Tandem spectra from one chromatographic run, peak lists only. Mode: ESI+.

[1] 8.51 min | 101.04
m/e	intensity
99.0064	0.125
98.0078	0.403
93.9297	0.066
90.0015	0.289
89.0027	0.774
88.0250	0.078
84.0815	0.158
84.0688	0.106
84.0449	0.074
84.0013	0.063
83.0498	1.000
79.9249	0.068

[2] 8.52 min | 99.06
m/e	intensity
97.0100	0.447
96.0098	0.043
90.9483	0.104
88.0048	1.000
87.0047	0.960
82.0657	0.699
81.0706	0.418
79.0548	0.097
78.9996	0.041
77.9994	0.155

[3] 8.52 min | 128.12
m/e	intensity
128.1185	0.176
111.0921	1.000
86.0608	0.025
85.0767	0.349
85.0404	0.028
84.0563	0.031

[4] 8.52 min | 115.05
m/e	intensity
115.0505	0.535
105.0469	0.045
98.0606	0.110
97.1019	0.041
97.0761	0.373
97.0653	0.864
97.0401	0.057
90.9484	0.076
87.0560	0.046
82.0532	1.000

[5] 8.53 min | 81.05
m/e	intensity
79.0550	1.000

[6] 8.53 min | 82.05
m/e	intensity
82.0660	0.546
82.0533	1.000
82.0488	0.228
81.0454	0.184

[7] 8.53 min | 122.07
m/e	intensity
122.0716	1.000
107.0487	0.007
105.0452	0.024
95.0610	0.134
94.0738	0.007
94.0651	0.007
82.0533	0.162
81.0454	0.277

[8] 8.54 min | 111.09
m/e	intensity
111.0921	0.892
97.0100	0.334
94.0655	0.033
88.0048	1.000
78.9995	0.050

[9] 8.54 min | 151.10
m/e	intensity
151.0980	1.000
134.0715	0.076
133.1010	0.035
124.0874	0.116
123.0443	0.035
111.0795	0.624
110.0718	0.335
109.1016	0.036
109.0764	0.084
107.0859	0.143
93.0702	0.040
84.0564	0.074
83.0609	0.053
82.0657	0.034

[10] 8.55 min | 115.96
m/e	intensity
93.0372	0.284
92.9486	1.000
88.0762	0.119
77.0195	0.051
75.0268	0.127

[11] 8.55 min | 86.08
m/e	intensity
86.0970	0.481
86.0845	0.607
86.0799	0.794
86.0607	1.000
86.0434	0.360
86.0062	0.041
85.0768	0.074

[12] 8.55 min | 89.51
m/e	intensity
87.5061	0.021
87.0047	1.000
77.9994	0.262
75.4968	0.060

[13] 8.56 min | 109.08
m/e	intensity
109.0764	1.000
92.0502	0.017
86.0070	0.240
82.0657	0.101
81.0705	0.080
81.0343	0.024
79.0548	0.020
77.0018	0.074

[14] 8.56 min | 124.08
m/e	intensity
107.0608	0.574
97.0766	0.446
83.0611	1.000
83.0565	0.886
83.0504	0.134
82.0532	0.540
81.0454	0.540
80.0502	0.208

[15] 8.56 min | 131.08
m/e	intensity
116.9724	0.032
115.9644	0.196
113.9640	0.055
98.0480	0.031
97.0101	0.376
89.9408	0.024
88.0049	1.000
87.0046	0.191
85.0768	0.202
78.9996	0.037
77.9996	0.061

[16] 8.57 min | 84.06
m/e	intensity
84.0813	0.038
84.0644	0.277
84.0564	0.184
84.0451	1.000

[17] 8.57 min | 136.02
m/e	intensity
136.0217	1.000
121.0637	0.005
119.0606	0.008
109.0764	0.082
109.0109	0.005
108.0888	0.005
96.0687	0.062
95.0610	0.125
94.0656	0.006
83.0610	0.007
82.0658	0.006

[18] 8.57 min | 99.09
m/e	intensity
99.0922	0.409
97.0101	0.349
90.9483	0.053
88.0049	1.000
87.0047	0.179
82.0658	0.866
81.0706	0.303
79.0550	0.047
78.9995	0.029
77.9996	0.026

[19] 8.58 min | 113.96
m/e	intensity
108.9586	0.105
97.0765	0.582
96.0813	0.182
91.0578	0.091
91.0008	0.026
90.9483	1.000
86.0973	0.025
84.0641	0.022
79.0549	0.187

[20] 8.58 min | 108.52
m/e	intensity
92.0503	0.164
86.0069	1.000
82.8979	0.105
82.0657	0.773
81.0706	0.458
81.0454	0.421
81.0343	0.387
80.0501	0.142
79.0551	0.142
77.0018	0.131

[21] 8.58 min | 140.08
m/e	intensity
140.0819	0.448
123.0919	0.086
123.0555	0.052
122.0715	0.447
116.9723	0.323
111.9690	0.031
99.0921	0.056
99.0558	0.194
98.0970	0.042
98.0718	1.000
97.0767	0.102
83.0245	0.043
82.0657	0.054
81.0455	0.059

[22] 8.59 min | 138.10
m/e	intensity
138.1025	1.000
121.0764	0.257
114.9593	0.066
111.0920	0.034
111.0560	0.030
110.0714	0.038
97.0766	0.276
97.0401	0.059
96.0812	0.063
96.0563	0.039
95.0609	0.187
94.0656	0.033
83.0609	0.099
80.0500	0.033

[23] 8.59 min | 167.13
m/e	intensity
167.1294	0.339
150.1028	0.223
150.0663	0.025
149.0238	0.082
126.1030	0.087
126.0674	0.026
125.0825	1.000
124.0875	0.104
121.1015	0.030
111.0921	0.032
109.0765	0.160
95.0500	0.026
85.0767	0.032
83.0611	0.035

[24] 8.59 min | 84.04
m/e	intensity
84.0812	0.033
84.0644	0.245
84.0564	0.181
84.0450	1.000

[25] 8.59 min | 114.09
m/e	intensity
114.0917	1.000
108.9589	0.009
102.9848	0.007
97.0766	0.129
96.0812	0.056
91.0579	0.012
91.0012	0.035
90.9483	0.274
86.0970	0.010
85.0762	0.006
84.0644	0.010
83.0606	0.006
80.0498	0.008
79.0549	0.042

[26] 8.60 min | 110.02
m/e	intensity
96.0100	0.061
93.0453	0.066
90.9484	0.022
87.0047	1.000
83.0610	0.112
77.9994	0.160

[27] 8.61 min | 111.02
m/e	intensity
97.0101	0.354
96.0687	0.026
94.0656	0.050
93.0704	0.025
88.0049	1.000
84.0815	0.024
83.0610	0.032
78.9996	0.052

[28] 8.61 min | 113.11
m/e	intensity
113.1077	0.900
99.0067	0.080
96.0813	1.000
96.0447	0.026
95.0860	0.209
95.0608	0.174
95.0498	0.120
90.0012	0.198
86.0605	0.039
85.0767	0.035
85.0654	0.038
83.0611	0.763
81.0583	0.022

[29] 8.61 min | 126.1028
m/e	intensity
126.1027	1.000
112.0633	0.024
109.0764	0.422
99.0924	0.040
96.0813	0.064
86.0844	0.101
85.0766	0.280
85.0403	0.023
84.0815	0.059
84.0688	0.033
84.0563	0.107
83.0611	0.075
82.0658	0.088
81.0452	0.025

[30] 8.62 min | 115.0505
m/e	intensity
115.0506	0.519
98.0605	0.195
98.0483	0.044
97.0761	0.335
97.0653	0.972
97.0404	0.053
87.0558	0.043
82.0532	1.000
79.0863	0.042
79.0549	0.086

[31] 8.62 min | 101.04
m/e	intensity
90.0009	0.074
89.0026	0.519
84.0896	0.121
84.0816	0.378
84.0689	0.173
83.0498	1.000

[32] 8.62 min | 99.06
m/e	intensity
97.0101	0.354
96.0101	0.023
90.9483	0.039
88.0048	0.730
87.0047	0.642
82.0657	1.000
81.0706	0.453
81.0457	0.031
79.0548	0.040
77.9994	0.046

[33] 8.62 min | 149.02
m/e	intensity
149.0235	1.000
140.0821	0.043
132.0557	0.013
131.0491	0.027
122.0716	0.209
121.9667	0.043
121.1011	0.010
121.0288	0.131
109.0640	0.024
108.0687	0.041
108.0561	0.069
107.0611	0.063
93.0705	0.030
81.0455	0.047

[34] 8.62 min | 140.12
m/e	intensity
140.1182	0.266
123.0920	0.074
123.0556	0.056
122.0715	0.454
116.9723	0.230
111.9687	0.029
99.0922	0.058
99.0558	0.193
98.0718	1.000
97.0766	0.093
95.0611	0.034
83.0247	0.035
82.0659	0.045
81.0454	0.057

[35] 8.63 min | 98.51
m/e	intensity
96.0100	0.073
90.9484	0.098
87.0047	1.000
82.0658	0.306
81.0706	0.131
81.0455	0.122
77.9995	0.158

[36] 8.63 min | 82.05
m/e	intensity
82.0533	1.000
82.0487	0.430
80.0500	0.029

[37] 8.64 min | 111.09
m/e	intensity
111.0921	1.000
97.0101	0.151
96.0687	0.017
96.0561	0.013
94.0658	0.039
93.0704	0.014
88.0049	0.458
84.0815	0.023
83.0611	0.018
78.9995	0.027

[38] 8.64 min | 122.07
m/e	intensity
122.0716	1.000
107.0484	0.007
105.0453	0.019
95.0609	0.137
82.0532	0.145
81.0454	0.221
79.0298	0.008

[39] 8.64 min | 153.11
m/e	intensity
153.1136	1.000
136.0871	0.259
135.1170	0.063
112.0873	0.864
111.0920	0.280
111.0802	0.102
110.0717	0.287
109.1017	0.064
107.0861	0.048
97.0653	0.083
95.0610	0.141
93.0705	0.049
85.0766	0.130
83.0497	0.072

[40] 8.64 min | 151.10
m/e	intensity
151.0979	1.000
134.0716	0.064
124.0872	0.092
123.0444	0.019
111.0795	0.740
110.0717	0.285
109.1015	0.019
109.0765	0.069
109.0647	0.023
107.0860	0.083
84.0561	0.034
83.0611	0.036

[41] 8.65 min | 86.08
m/e	intensity
86.0970	0.333
86.0846	0.539
86.0800	1.000
86.0735	0.143
86.0607	0.612
86.0437	0.374
86.0380	0.091
85.0768	0.131

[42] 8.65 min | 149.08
m/e	intensity
149.0824	1.000
140.0817	0.119
132.0552	0.019
131.0486	0.029
122.0717	0.415
121.9664	0.090
121.1014	0.039
121.0288	0.352
109.0640	0.026
108.0686	0.136
108.0562	0.182
107.0609	0.108
93.0704	0.041
81.0453	0.107

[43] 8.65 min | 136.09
m/e	intensity
136.0870	1.000
119.0609	0.066
109.0764	0.217
109.0115	0.021
108.0893	0.021
108.0560	0.014
96.0688	0.150
95.0610	0.349
93.0454	0.027

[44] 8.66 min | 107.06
m/e	intensity
107.0608	0.683
105.0705	0.147
91.8998	0.022
91.0547	0.340
80.0501	0.245
79.0549	1.000

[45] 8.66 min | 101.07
m/e	intensity
101.0714	1.000
89.0026	0.037
84.0816	0.108
84.0686	0.036
83.0499	0.342

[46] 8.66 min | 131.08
m/e	intensity
116.9724	0.033
115.9644	0.186
113.9640	0.029
107.9509	0.029
98.0480	0.086
97.0101	0.299
89.9409	0.069
88.0049	1.000
87.0047	0.123
85.0967	0.021
85.0766	0.661

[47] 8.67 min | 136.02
m/e	intensity
136.0217	1.000
119.0606	0.011
109.0763	0.086
109.0109	0.009
108.0890	0.005
96.0688	0.044
95.0610	0.123
93.0455	0.005
83.0611	0.011
82.0657	0.006

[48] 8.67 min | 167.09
m/e	intensity
167.0922	0.249
150.1023	0.178
149.0235	0.063
138.1026	0.039
126.1027	0.054
125.1073	0.022
125.0824	1.000
124.0872	0.101
112.0875	0.021
111.0922	0.045
109.0765	0.100
98.0718	0.038
85.0767	0.039
83.0611	0.022

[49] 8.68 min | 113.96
m/e	intensity
113.9638	0.351
97.0765	1.000
96.0811	0.312
91.0578	0.068
91.0012	0.056
90.9482	0.757
86.9202	0.037
84.0643	0.065
79.0549	0.226

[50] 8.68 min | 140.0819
m/e	intensity
140.0819	0.433
123.0922	0.084
123.0556	0.049
122.0716	0.509
116.9723	0.187
112.0874	0.038
111.0921	0.029
99.0922	0.065
99.0558	0.239
98.0718	1.000
97.0766	0.097
83.0246	0.033
82.0657	0.039
81.0454	0.057

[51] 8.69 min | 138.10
m/e	intensity
138.1026	1.000
121.0763	0.272
120.0555	0.025
111.0919	0.054
98.0844	0.026
97.0765	0.283
97.0401	0.052
96.0813	0.046
96.0562	0.088
95.0609	0.155
94.0657	0.058
83.0609	0.104
82.0657	0.053
80.0502	0.080

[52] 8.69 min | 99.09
m/e	intensity
99.0922	0.546
97.0101	0.178
88.0049	0.417
87.0047	0.084
82.0658	1.000
81.0706	0.299
81.0454	0.033
79.0549	0.067

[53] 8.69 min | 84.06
m/e	intensity
84.0814	0.056
84.0644	0.286
84.0564	0.261
84.0451	1.000

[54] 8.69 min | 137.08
m/e	intensity
137.0822	1.000
120.0640	0.014
120.0557	0.017
110.0717	0.155
109.1010	0.029
109.0652	0.208
97.0640	0.016
96.0563	0.208
95.0861	0.261
95.0609	0.135
94.0417	0.063
93.0704	0.062
91.0547	0.018
81.0705	0.381

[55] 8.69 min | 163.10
m/e	intensity
163.0981	1.000
146.0715	0.045
145.0647	0.046
136.0869	0.213
123.0795	0.211
122.0715	0.406
121.0762	0.082
120.0559	0.081
110.0719	0.043
105.0335	0.046
95.0609	0.107
89.0604	0.093
82.0534	0.046
81.0454	0.162

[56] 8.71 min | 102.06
m/e	intensity
84.0815	1.000

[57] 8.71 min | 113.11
m/e	intensity
113.1076	0.697
99.0067	0.040
96.0813	0.819
96.0451	0.021
95.0861	0.259
95.0611	0.162
95.0498	0.163
90.0014	0.079
86.0796	0.021
86.0605	0.023
85.0765	0.031
84.0814	0.021
83.0610	1.000
82.0659	0.030

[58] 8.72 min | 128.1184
m/e	intensity
128.1184	0.178
111.0921	1.000
100.0875	0.022
86.0721	0.021
86.0607	0.052
85.0767	0.337
85.0401	0.032
84.0563	0.036

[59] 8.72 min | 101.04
m/e	intensity
84.0814	0.236
84.0688	0.169
83.0498	1.000

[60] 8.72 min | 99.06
m/e	intensity
97.0100	0.099
88.0050	0.212
87.0046	0.180
82.0657	1.000
81.0705	0.293
81.0450	0.025
79.0549	0.045

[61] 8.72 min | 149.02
m/e	intensity
149.0235	1.000
140.0816	0.042
132.0558	0.009
131.0493	0.024
122.0715	0.222
121.9667	0.012
121.1017	0.012
121.0285	0.143
108.0686	0.042
108.0561	0.088
107.0606	0.052
83.0611	0.012
81.0454	0.054
80.0502	0.011

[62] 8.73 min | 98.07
m/e	intensity
98.0718	1.000
96.0096	0.008
90.9484	0.035
87.0047	0.277
81.0454	0.182
77.9994	0.066

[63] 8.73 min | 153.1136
m/e	intensity
153.1136	1.000
136.0870	0.227
135.1168	0.055
112.0873	0.938
111.0920	0.286
111.0802	0.098
110.0717	0.303
109.1014	0.046
109.0766	0.047
97.0652	0.063
95.0608	0.162
93.0704	0.049
85.0766	0.125
83.0497	0.054

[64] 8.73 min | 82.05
m/e	intensity
82.0532	1.000
82.0486	0.551
80.0585	0.023
80.0500	0.027

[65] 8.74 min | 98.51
m/e	intensity
96.0098	0.040
90.9483	0.095
87.0047	1.000
82.0658	0.778
82.0295	0.029
81.0705	0.324
81.0454	0.384
79.0547	0.049
77.9996	0.226

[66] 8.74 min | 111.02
m/e	intensity
97.0100	0.305
96.0688	0.060
96.0560	0.060
94.0656	0.150
93.0704	0.038
88.0048	1.000
84.0813	0.067
83.0610	0.080
78.9995	0.055

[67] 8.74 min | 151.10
m/e	intensity
151.0979	1.000
134.0714	0.081
124.0874	0.103
123.0803	0.021
111.0795	0.662
110.0717	0.351
109.1018	0.039
109.0764	0.097
109.0648	0.037
107.0860	0.109
93.0703	0.022
84.0562	0.043
83.0611	0.050
82.0656	0.024

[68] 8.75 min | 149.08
m/e	intensity
149.0823	1.000
140.0822	0.101
132.0557	0.024
122.0716	0.402
121.1014	0.050
121.0289	0.279
109.0638	0.030
108.0684	0.094
108.0564	0.127
107.0610	0.114
107.0500	0.025
93.0704	0.023
93.0340	0.026
81.0454	0.080

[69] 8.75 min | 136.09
m/e	intensity
136.0871	1.000
121.0638	0.016
119.0609	0.062
109.0765	0.285
109.0110	0.013
96.0689	0.194
95.0610	0.425
83.0613	0.015

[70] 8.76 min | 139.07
m/e	intensity
122.0716	0.509
121.1015	0.221
121.0286	0.371
116.9723	1.000
115.9645	0.345
112.0873	0.267
98.0719	0.279
98.0480	0.992
97.0766	0.409
97.0646	0.288
96.0814	0.202
96.0562	0.111
93.0705	0.177
83.0498	0.305

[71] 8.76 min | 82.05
m/e	intensity
82.0658	0.736
82.0533	1.000
82.0486	0.447
81.0454	0.267

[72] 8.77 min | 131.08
m/e	intensity
115.9644	0.191
113.9639	0.035
107.9513	0.050
98.0481	0.042
97.0102	0.297
88.0049	0.925
87.0048	0.053
85.0767	1.000
78.9998	0.037

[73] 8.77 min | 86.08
m/e	intensity
86.0970	0.410
86.0846	0.865
86.0799	1.000
86.0737	0.187
86.0607	0.951
86.0436	0.620
86.0378	0.080
85.0766	0.202

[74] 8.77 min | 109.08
m/e	intensity
109.0765	1.000
92.0501	0.045
86.0071	0.021
82.0658	0.158
81.0706	0.077
81.0341	0.047
80.0501	0.024
79.0549	0.025

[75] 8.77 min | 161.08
m/e	intensity
161.0823	1.000
134.0715	0.275
133.0653	0.099
121.0640	0.320
120.0560	0.828
119.0607	0.039
117.0701	0.064
96.0450	0.043
95.0610	0.029
93.0453	0.301
88.0222	0.047
79.0298	0.167

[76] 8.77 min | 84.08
m/e	intensity
84.0814	0.069
84.0644	0.395
84.0564	0.399
84.0451	1.000

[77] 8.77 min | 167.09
m/e	intensity
167.0926	0.238
150.1027	0.159
149.0235	0.033
138.1028	0.027
126.1029	0.062
125.0824	1.000
124.0873	0.063
112.0874	0.035
111.0919	0.038
109.0765	0.118
98.0717	0.025
85.0767	0.040
84.0563	0.027
83.0610	0.037

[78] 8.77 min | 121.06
m/e	intensity
95.0499	0.021
93.0705	0.289
91.0547	0.092
81.0454	1.000
80.0083	0.060

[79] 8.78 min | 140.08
m/e	intensity
140.0819	0.496
123.0920	0.109
123.0555	0.056
122.0716	0.421
116.9724	0.110
112.0873	0.031
111.0919	0.039
99.0923	0.075
99.0558	0.235
98.0969	0.031
98.0718	1.000
97.0766	0.113
82.0658	0.051
81.0455	0.049

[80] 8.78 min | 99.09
m/e	intensity
99.0922	0.465
97.0102	0.114
88.0048	0.200
82.0658	1.000
81.0705	0.204
79.0549	0.040

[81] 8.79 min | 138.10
m/e	intensity
138.1027	1.000
121.0763	0.290
111.0919	0.089
98.0843	0.020
97.0766	0.308
97.0400	0.052
96.0813	0.059
96.0561	0.070
95.0609	0.160
94.0657	0.058
83.0610	0.073
82.0659	0.024
81.0455	0.028
80.0502	0.056

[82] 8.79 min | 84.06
m/e	intensity
84.0814	0.093
84.0644	0.419
84.0564	0.395
84.0451	1.000
83.0614	0.006

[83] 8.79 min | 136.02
m/e	intensity
136.0217	1.000
121.0642	0.007
119.0608	0.027
109.0764	0.092
108.0556	0.005
96.0688	0.073
95.0610	0.163
94.0658	0.007
91.0545	0.006
83.0610	0.008
82.0657	0.007

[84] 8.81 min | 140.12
m/e	intensity
140.1182	0.245
123.0919	0.076
123.0554	0.053
122.0716	0.448
116.9722	0.078
111.0922	0.030
99.0920	0.049
99.0558	0.227
98.0718	1.000
97.0766	0.072
95.0608	0.026
83.0247	0.030
82.0658	0.040
81.0456	0.049

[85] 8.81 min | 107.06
m/e	intensity
107.0608	0.583
105.0705	0.201
95.0496	0.041
91.0548	0.381
80.0501	0.228
79.0549	1.000

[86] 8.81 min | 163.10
m/e	intensity
163.0980	1.000
146.0715	0.092
145.0648	0.045
136.0870	0.175
135.0814	0.033
123.0795	0.248
122.0715	0.280
121.0765	0.083
110.0720	0.033
105.0339	0.047
95.0611	0.135
89.0603	0.122
82.0534	0.045
81.0453	0.159

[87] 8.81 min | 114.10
m/e	intensity
114.1030	1.000
97.0765	0.328
96.0813	0.064
91.0580	0.045
90.9481	0.072
86.0609	0.016
84.0645	0.020
83.0611	0.011
79.0548	0.057

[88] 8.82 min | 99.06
m/e	intensity
97.0101	0.084
88.0049	0.173
87.0048	0.075
82.0658	1.000
81.0706	0.343
79.0549	0.068

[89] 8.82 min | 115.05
m/e	intensity
115.0507	0.559
98.0797	0.043
98.0605	0.162
98.0482	0.041
97.0766	0.206
97.0653	1.000
97.0405	0.041
87.0559	0.042
82.0532	0.898
79.0549	0.128

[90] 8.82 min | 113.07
m/e	intensity
113.0715	0.390
99.0068	0.029
96.0814	0.770
96.0448	0.024
95.0861	0.245
95.0605	0.111
95.0497	0.144
90.0015	0.075
86.0606	0.031
85.0766	0.030
83.0611	1.000
81.0580	0.025

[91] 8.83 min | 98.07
m/e	intensity
98.0719	1.000
90.9485	0.013
87.0046	0.123
83.0611	0.009
81.0454	0.175
77.9995	0.058

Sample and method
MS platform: Q Exactive
Sample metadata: run type: standard; dose: 100 pM; material: mixture of 137 standard compounds; method: Q Exactive
Title: 137 Standarts QE No Background
